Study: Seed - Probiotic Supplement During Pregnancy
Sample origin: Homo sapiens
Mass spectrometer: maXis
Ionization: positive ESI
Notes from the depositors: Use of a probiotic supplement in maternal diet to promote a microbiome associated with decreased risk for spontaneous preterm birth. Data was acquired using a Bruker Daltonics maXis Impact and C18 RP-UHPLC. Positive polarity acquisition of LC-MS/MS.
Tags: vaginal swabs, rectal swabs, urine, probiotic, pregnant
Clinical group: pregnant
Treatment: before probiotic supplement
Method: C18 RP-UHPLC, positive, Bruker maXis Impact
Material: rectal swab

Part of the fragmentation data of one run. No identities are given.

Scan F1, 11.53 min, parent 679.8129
[
81.032 = 12
157.104 = 11
215.143 = 11
267.119 = 22
313.205 = 20
337.108 = 48
338.110 = 16
342.224 = 11
365.138 = 100
366.139 = 17
369.271 = 11
380.256 = 19
380.754 = 13
389.255 = 14
409.272 = 42
409.768 = 15
429.289 = 13
438.290 = 28
438.789 = 23
447.304 = 19
467.311 = 42
467.812 = 15
496.336 = 26
505.332 = 21
525.363 = 14
525.860 = 19
554.383 = 13
603.417 = 18
615.501 = 30
621.419 = 15
661.470 = 12
676.787 = 27
677.122 = 16
677.458 = 26
677.516 = 39
677.583 = 24
]

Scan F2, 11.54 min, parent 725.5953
[
685.444 = 1
723.579 = 2
725.595 = 100
]

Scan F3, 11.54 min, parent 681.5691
[
157.105 = 1
158.966 = 1
233.177 = 1
313.202 = 1
322.206 = 1
337.106 = 5
365.138 = 6
366.145 = 2
380.249 = 3
389.251 = 2
409.273 = 5
409.768 = 2
429.788 = 1
438.292 = 2
438.793 = 2
447.298 = 4
448.301 = 1
467.306 = 1
467.817 = 2
468.320 = 1
487.328 = 1
496.339 = 1
505.343 = 2
524.355 = 1
525.354 = 2
525.850 = 1
553.360 = 1
554.371 = 1
574.387 = 1
583.399 = 1
615.501 = 5
616.506 = 2
641.439 = 1
679.470 = 2
679.552 = 9
681.569 = 100
]

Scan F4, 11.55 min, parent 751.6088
[
615.504 = 1
686.811 = 1
687.483 = 1
749.597 = 7
751.612 = 100
]

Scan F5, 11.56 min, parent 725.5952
[
723.580 = 1
725.595 = 100
]

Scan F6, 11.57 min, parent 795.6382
[
795.638 = 100
]

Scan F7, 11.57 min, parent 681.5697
[
117.093 = 1
157.102 = 1
175.135 = 1
233.173 = 1
313.201 = 1
322.204 = 1
331.209 = 1
337.109 = 3
342.219 = 1
351.228 = 1
365.139 = 5
366.145 = 3
380.248 = 3
380.752 = 2
389.254 = 2
409.269 = 3
438.290 = 3
438.793 = 1
447.296 = 2
467.310 = 3
467.820 = 2
496.334 = 2
496.835 = 1
497.338 = 1
505.334 = 1
524.348 = 1
525.357 = 2
554.371 = 1
563.387 = 1
614.554 = 1
615.506 = 3
616.504 = 1
678.522 = 1
679.465 = 1
679.555 = 7
681.568 = 100
]

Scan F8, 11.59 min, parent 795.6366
[
795.637 = 100
]

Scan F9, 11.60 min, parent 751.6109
[
749.593 = 1
751.611 = 100
]

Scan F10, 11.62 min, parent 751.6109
[
749.602 = 1
751.611 = 100
]

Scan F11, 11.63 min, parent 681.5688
[
337.108 = 1
351.228 = 1
365.137 = 2
380.250 = 1
389.252 = 1
409.266 = 1
438.292 = 1
447.297 = 1
467.313 = 1
496.335 = 1
525.351 = 1
679.554 = 3
681.568 = 100
]

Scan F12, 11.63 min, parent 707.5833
[
90.979 = 1
129.990 = 1
365.140 = 3
366.140 = 1
641.457 = 1
641.516 = 6
642.513 = 2
686.807 = 13
687.140 = 15
687.474 = 10
687.809 = 4
688.152 = 1
705.478 = 3
705.569 = 7
705.810 = 5
707.584 = 100
]

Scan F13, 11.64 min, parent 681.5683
[
365.139 = 1
409.266 = 1
438.291 = 1
467.313 = 1
679.555 = 1
681.568 = 100
]

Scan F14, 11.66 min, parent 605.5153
[
603.494 = 2
605.515 = 100
]

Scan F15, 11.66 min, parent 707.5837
[
365.139 = 2
366.140 = 1
641.517 = 1
686.804 = 6
687.138 = 6
687.473 = 5
687.806 = 2
705.480 = 2
705.568 = 5
705.811 = 2
707.584 = 100
]

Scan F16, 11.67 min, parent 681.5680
[
681.568 = 100
]

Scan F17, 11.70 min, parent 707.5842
[
686.803 = 2
687.139 = 3
687.474 = 2
687.804 = 1
705.479 = 2
705.568 = 1
705.815 = 1
707.584 = 100
]

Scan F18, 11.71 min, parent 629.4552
[
123.120 = 7
147.117 = 6
161.134 = 6
175.151 = 6
233.077 = 100
283.260 = 5
319.193 = 5
343.224 = 28
347.226 = 7
355.074 = 7
397.382 = 8
626.541 = 7
627.529 = 5
629.454 = 55
]

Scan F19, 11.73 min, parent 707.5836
[
686.806 = 1
687.138 = 1
687.473 = 1
705.478 = 1
705.569 = 1
705.816 = 1
707.583 = 100
]

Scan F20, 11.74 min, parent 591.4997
[
90.978 = 2
115.965 = 2
158.966 = 2
218.921 = 2
226.955 = 3
249.148 = 4
250.147 = 2
589.436 = 4
591.500 = 100
]

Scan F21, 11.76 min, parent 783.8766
[
686.812 = 3
687.139 = 3
687.476 = 1
720.623 = 2
781.195 = 4
781.545 = 2
781.611 = 4
781.646 = 5
783.875 = 100
]

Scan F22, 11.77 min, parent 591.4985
[
90.979 = 8
129.990 = 5
216.923 = 5
589.433 = 9
591.497 = 100
]

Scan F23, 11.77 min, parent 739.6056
[
226.954 = 3
265.967 = 2
365.136 = 3
401.233 = 6
686.806 = 6
687.137 = 6
687.480 = 5
687.804 = 2
737.512 = 6
737.622 = 23
739.610 = 100
]

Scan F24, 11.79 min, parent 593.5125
[
132.987 = 1
158.967 = 1
265.962 = 1
591.415 = 1
591.497 = 14
593.513 = 100
]

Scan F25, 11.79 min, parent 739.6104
[
129.991 = 2
686.814 = 3
687.150 = 3
737.480 = 2
737.625 = 21
739.609 = 100
]

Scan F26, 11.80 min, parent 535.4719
[
318.791 = 11
336.803 = 7
363.795 = 14
406.797 = 6
408.789 = 19
453.783 = 13
532.393 = 22
532.479 = 5
533.383 = 11
533.453 = 6
535.470 = 100
]

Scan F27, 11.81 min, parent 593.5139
[
90.979 = 1
262.254 = 2
263.259 = 1
591.410 = 1
591.498 = 11
593.515 = 100
]

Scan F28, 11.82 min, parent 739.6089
[
686.798 = 2
687.131 = 4
687.806 = 2
737.508 = 3
737.619 = 18
737.819 = 1
739.610 = 100
]

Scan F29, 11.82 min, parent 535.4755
[
129.989 = 5
158.968 = 5
318.790 = 13
336.809 = 7
361.806 = 7
381.796 = 5
408.792 = 11
426.798 = 6
453.787 = 8
532.393 = 17
533.372 = 5
535.473 = 100
]

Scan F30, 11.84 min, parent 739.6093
[
158.965 = 3
158.989 = 1
226.952 = 1
737.513 = 2
737.627 = 12
739.609 = 100
]

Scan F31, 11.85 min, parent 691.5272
[
207.104 = 14
207.136 = 100
208.139 = 26
216.925 = 15
226.951 = 23
249.147 = 35
251.129 = 23
267.157 = 37
643.473 = 18
687.473 = 18
687.800 = 33
688.139 = 79
688.481 = 25
688.556 = 14
689.495 = 20
689.528 = 22
689.585 = 13
691.533 = 38
]

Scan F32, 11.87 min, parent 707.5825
[
365.142 = 1
687.140 = 1
705.486 = 1
705.814 = 2
707.582 = 100
]

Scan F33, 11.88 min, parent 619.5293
[
186.967 = 1
191.963 = 1
283.167 = 1
287.950 = 1
289.942 = 1
327.227 = 1
331.954 = 1
333.949 = 1
351.962 = 1
353.958 = 1
391.974 = 1
393.968 = 3
413.974 = 1
415.976 = 1
455.990 = 1
457.984 = 1
463.753 = 1
475.995 = 3
477.991 = 4
479.001 = 1
540.007 = 14
541.021 = 1
558.024 = 2
559.020 = 1
602.027 = 1
617.419 = 1
617.514 = 7
619.529 = 100
]

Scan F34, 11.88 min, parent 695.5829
[
158.964 = 2
207.103 = 2
207.138 = 4
208.143 = 2
216.922 = 2
226.952 = 4
313.202 = 1
337.108 = 2
351.225 = 2
380.745 = 2
400.265 = 2
409.769 = 2
413.259 = 2
438.291 = 2
447.294 = 2
466.302 = 2
467.307 = 2
467.822 = 2
496.336 = 2
496.838 = 2
583.390 = 2
692.472 = 2
693.470 = 2
693.575 = 15
695.580 = 100
]

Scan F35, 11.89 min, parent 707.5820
[
365.136 = 2
687.138 = 1
705.468 = 1
705.572 = 1
705.821 = 1
707.582 = 100
]

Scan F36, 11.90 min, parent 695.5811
[
157.104 = 1
157.124 = 1
158.964 = 1
175.135 = 1
200.959 = 1
207.136 = 2
208.106 = 1
208.141 = 3
216.922 = 1
226.953 = 3
233.177 = 1
351.228 = 2
380.239 = 1
389.255 = 2
409.265 = 5
409.769 = 2
438.288 = 5
438.789 = 2
447.291 = 2
467.313 = 3
467.809 = 1
496.336 = 1
505.343 = 1
525.350 = 2
621.421 = 1
629.515 = 1
680.711 = 1
692.540 = 2
693.476 = 3
693.591 = 12
695.580 = 100
]

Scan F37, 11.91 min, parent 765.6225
[
226.953 = 6
367.217 = 2
687.148 = 2
706.153 = 5
706.484 = 10
706.827 = 5
707.159 = 5
762.588 = 3
763.511 = 2
763.602 = 4
765.621 = 100
]

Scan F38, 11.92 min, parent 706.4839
[
365.134 = 1
496.331 = 1
706.484 = 100
]

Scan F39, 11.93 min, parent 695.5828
[
117.093 = 1
207.103 = 1
207.141 = 2
208.136 = 1
218.927 = 1
313.200 = 1
331.211 = 1
369.240 = 1
380.244 = 2
389.250 = 1
409.268 = 1
438.290 = 1
438.788 = 1
447.297 = 1
467.309 = 3
467.814 = 3
487.327 = 1
496.333 = 3
496.828 = 1
505.335 = 1
525.350 = 2
554.877 = 1
679.448 = 1
692.533 = 2
693.476 = 1
693.591 = 9
695.581 = 100
]

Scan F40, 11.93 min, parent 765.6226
[
226.952 = 6
367.208 = 3
629.510 = 2
706.142 = 7
706.486 = 9
706.827 = 5
707.141 = 3
763.600 = 5
765.624 = 100
]
